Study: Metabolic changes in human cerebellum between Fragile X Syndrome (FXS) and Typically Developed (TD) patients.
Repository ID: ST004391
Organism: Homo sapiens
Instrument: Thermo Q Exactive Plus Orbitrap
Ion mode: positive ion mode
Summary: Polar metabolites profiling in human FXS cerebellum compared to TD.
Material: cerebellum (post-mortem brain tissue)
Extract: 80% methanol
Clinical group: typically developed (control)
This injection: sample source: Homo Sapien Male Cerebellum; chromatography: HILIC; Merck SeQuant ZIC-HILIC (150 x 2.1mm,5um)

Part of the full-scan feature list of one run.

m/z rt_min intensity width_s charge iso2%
113.108 5.48 3.9e6 13 - -
130.159 5.48 1.1e6 16 - -
118.086 5.48 9.3e5 241 - -
246.108 5.48 4.0e5 17 1 -
74.097 5.50 7.2e6 29 - -
162.076 5.53 7.3e5 13 1 -
186.113 5.55 2.2e6 13 1 -
204.123 5.58 4.6e7 14 1 1
264.155 5.58 3.7e5 14 1 -
87.100 5.60 7.5e5 7 - -
150.058 5.60 4.7e5 4 - -
219.098 5.62 4.0e6 14 1 2
198.087 5.62 1.2e6 14 1 -
241.079 5.62 5.2e5 13 1 -
74.097 5.65 6.6e6 9 - -
88.076 5.65 4.9e6 27 - -
133.105 5.65 2.1e6 12 - -
269.088 5.65 2.0e6 16 1 -
307.044 5.65 2.0e6 14 - -
291.070 5.65 1.4e6 14 - -
133.032 5.65 7.7e5 4 - -
130.050 5.65 6.4e5 19 1 -
137.046 5.67 1.2e7 19 - -
114.067 5.67 1.2e6 6 - -
111.092 5.67 7.0e5 78 - -
139.123 5.67 5.3e5 141 - -
104.071 5.72 7.6e5 6 - -
92.037 5.72 4.5e5 28 - -
118.087 5.74 9.6e7 13 1 -
175.071 5.74 3.0e6 12 1 -
119.084 5.74 4.1e5 12 - -
122.081 5.77 6.5e6 48 - -
104.053 5.77 2.4e6 7 1 5
102.055 5.77 4.1e5 7 - -
150.058 5.79 3.5e7 12 1 4
133.032 5.79 9.4e6 12 1 4
247.092 5.79 2.6e6 13 1 -
151.062 5.79 2.0e6 12 1 5
171.113 5.79 1.7e6 23 - -
205.097 5.82 9.8e6 13 1 1
144.982 5.82 6.8e5 6 - -
111.092 5.82 4.4e5 39 - -
188.071 5.84 7.6e6 13 1 1
104.053 5.84 2.2e6 10 1 5
258.108 5.84 3.9e5 13 1 -
74.097 5.87 6.7e6 7 - -
248.149 5.87 2.7e6 15 1 -
130.159 5.87 1.8e6 15 - -
189.087 5.91 9.4e5 13 1 -
138.055 5.94 5.4e5 6 - -
194.048 5.96 9.4e5 12 1 5
90.092 5.96 4.6e5 10 - -
161.092 5.99 6.0e5 18 1 -
176.038 5.99 4.2e5 12 1 -
92.037 5.99 3.7e5 7 - -
171.113 6.01 1.4e6 34 - -
156.991 6.01 1.1e6 97 - -
113.108 6.06 3.7e6 58 - -
138.055 6.06 1.1e6 12 1 -
115.123 6.06 7.9e5 41 - -
204.087 6.11 1.9e6 18 1 -
222.097 6.11 1.1e6 15 1 -
186.076 6.11 7.0e5 16 1 -
267.155 6.11 6.9e5 16 1 -
74.097 6.13 7.4e6 10 - -
132.102 6.13 1.1e6 13 - -
282.120 6.16 2.6e6 15 1 1
88.076 6.18 4.9e6 7 - -
74.097 6.21 7.4e6 18 - -
156.991 6.28 1.3e6 18 - -
191.103 6.28 4.4e5 28 - -
152.057 6.30 5.3e5 12 - -
75.100 6.33 3.9e5 91 - -
187.108 6.35 8.2e6 19 1 -
88.076 6.35 4.7e6 36 - -
72.081 6.35 2.6e6 6 - -
104.071 6.35 1.4e6 26 1 -
92.037 6.35 3.9e5 13 - -
203.139 6.38 1.3e6 15 1 -
72.081 6.43 7.8e6 6 1 -
631.122 6.43 4.8e5 9 1 -
175.023 6.43 4.1e5 12 - -
234.077 6.45 2.6e6 15 1 5
250.051 6.45 2.2e6 44 - -
244.079 6.45 8.4e5 17 1 -
130.086 6.45 4.1e5 13 - -
118.086 6.47 3.6e7 7 1 -
122.081 6.47 7.4e6 23 - -
288.203 6.47 7.9e5 16 1 -
111.092 6.47 4.1e5 13 - -
256.059 6.47 3.7e5 15 - -
72.081 6.50 1.0e7 10 1 -
113.108 6.55 3.5e6 13 - -
74.097 6.57 6.9e6 9 - -
88.076 6.57 4.8e6 15 - -
217.118 6.57 2.0e6 22 1 -
90.092 6.57 8.5e5 30 1 -
100.112 6.57 7.0e5 66 - -
117.074 6.62 1.6e6 4 - -
310.176 6.64 1.1e6 22 1 -
92.037 6.64 3.9e5 35 - -
70.066 6.67 3.3e6 6 - -
260.197 6.69 4.7e5 26 - -
130.159 6.72 1.1e6 20 - -
116.071 6.74 2.0e8 7 1 -
74.097 6.74 7.7e6 13 - -
72.081 6.74 6.9e5 12 - -
157.097 6.76 5.6e5 13 1 12
117.074 6.79 1.2e7 12 1 1
70.066 6.79 5.9e6 10 1 -
116.067 6.79 1.9e6 12 1 -
116.067 6.79 1.5e6 12 1 20
327.158 6.79 6.9e5 14 1 -
203.139 6.81 5.8e5 13 1 -
116.076 6.81 5.7e5 14 - -
116.065 6.81 3.9e5 16 1 -
116.074 6.84 1.5e6 12 1 67
189.123 6.86 3.0e6 12 1 -
206.102 6.86 4.6e5 13 - -
247.129 6.86 3.6e5 19 - -
182.081 6.88 1.9e7 13 1 1
74.097 6.88 7.1e6 13 1 -
165.055 6.88 3.4e6 13 1 -
123.044 6.88 1.1e6 13 1 -
119.049 6.88 6.3e5 9 - -
129.102 6.88 5.4e5 209 - -
211.105 6.88 4.4e5 12 - -
241.154 6.88 4.1e5 16 - -
136.076 6.91 3.3e6 13 1 -
170.092 6.91 1.4e6 12 - -
147.044 6.91 5.8e5 13 - -
72.081 6.91 5.7e5 25 - -
113.108 6.93 3.5e6 25 - -
163.054 6.93 8.1e5 51 1 -
100.112 6.93 6.8e5 68 - -
74.097 6.96 7.6e6 7 - -
213.098 7.01 1.2e6 154 - -
218.113 7.01 6.0e5 17 1 -
74.097 7.03 6.7e6 7 - -
134.081 7.03 4.6e5 12 1 -
276.144 7.05 4.9e5 13 1 -
229.155 7.08 9.9e5 13 1 -
162.112 7.13 8.8e7 6 - -
204.087 7.13 4.6e5 19 - -
146.118 7.15 1.2e6 6 - -
156.991 7.18 1.5e6 61 1 2
90.092 7.18 5.3e5 13 1 -
111.092 7.18 4.9e5 161 1 -
162.112 7.20 1.2e8 7 1 1
88.076 7.20 4.8e6 10 - -
171.149 7.20 3.3e6 364 - -
163.110 7.20 4.2e5 13 - -
92.037 7.20 3.7e5 20 - -
74.097 7.22 7.2e6 10 - -
173.092 7.22 5.5e6 7 1 -
146.118 7.25 3.3e6 10 1 -
160.133 7.25 2.3e6 12 1 4
213.123 7.27 1.1e6 15 1 -
385.129 7.27 8.9e5 13 1 4
74.097 7.30 7.2e6 7 - -
244.129 7.30 1.6e6 15 1 2
274.187 7.30 8.2e5 13 1 -
88.076 7.32 4.8e6 19 1 -
113.108 7.32 3.2e6 35 - -
171.113 7.32 1.1e6 47 - -
130.159 7.32 1.0e6 103 - -
158.986 7.32 6.9e5 42 - -
104.071 7.34 1.2e6 38 1 -
166.053 7.34 4.0e5 10 - -
116.071 7.37 7.0e5 18 - -
74.097 7.39 7.4e6 10 - -
246.181 7.44 4.8e5 15 1 -
174.087 7.44 4.8e5 12 - -
74.097 7.47 7.1e6 7 - -
203.103 7.47 1.6e6 16 1 -
247.058 7.47 1.1e6 10 1 -
254.069 7.49 7.8e5 15 1 5
666.132 7.52 4.2e5 13 1 -
276.144 7.52 3.6e5 10 1 -
214.091 7.56 7.5e5 154 1 -
90.092 7.56 5.1e5 10 - -
212.095 7.59 1.7e7 154 - -
171.149 7.59 3.1e6 6 - -
205.068 7.59 1.6e6 15 1 -
262.129 7.59 1.6e6 10 1 -
137.046 7.59 5.1e5 37 - -
74.097 7.66 7.2e6 9 - -
233.063 7.66 3.9e5 18 - -
122.081 7.69 4.4e6 9 - -
104.071 7.71 8.6e5 19 - -
247.140 7.76 1.7e6 12 1 -
156.991 7.76 1.3e6 19 - -
230.114 7.76 3.9e5 16 1 -
88.076 7.78 4.8e6 28 - -
260.172 7.78 1.4e6 13 1 -
191.103 7.78 9.3e5 10 1 -
156.077 7.78 7.5e5 7 - -
72.081 7.78 4.2e5 48 - -
122.081 7.81 5.5e6 10 - -
234.077 7.81 1.3e6 12 1 -
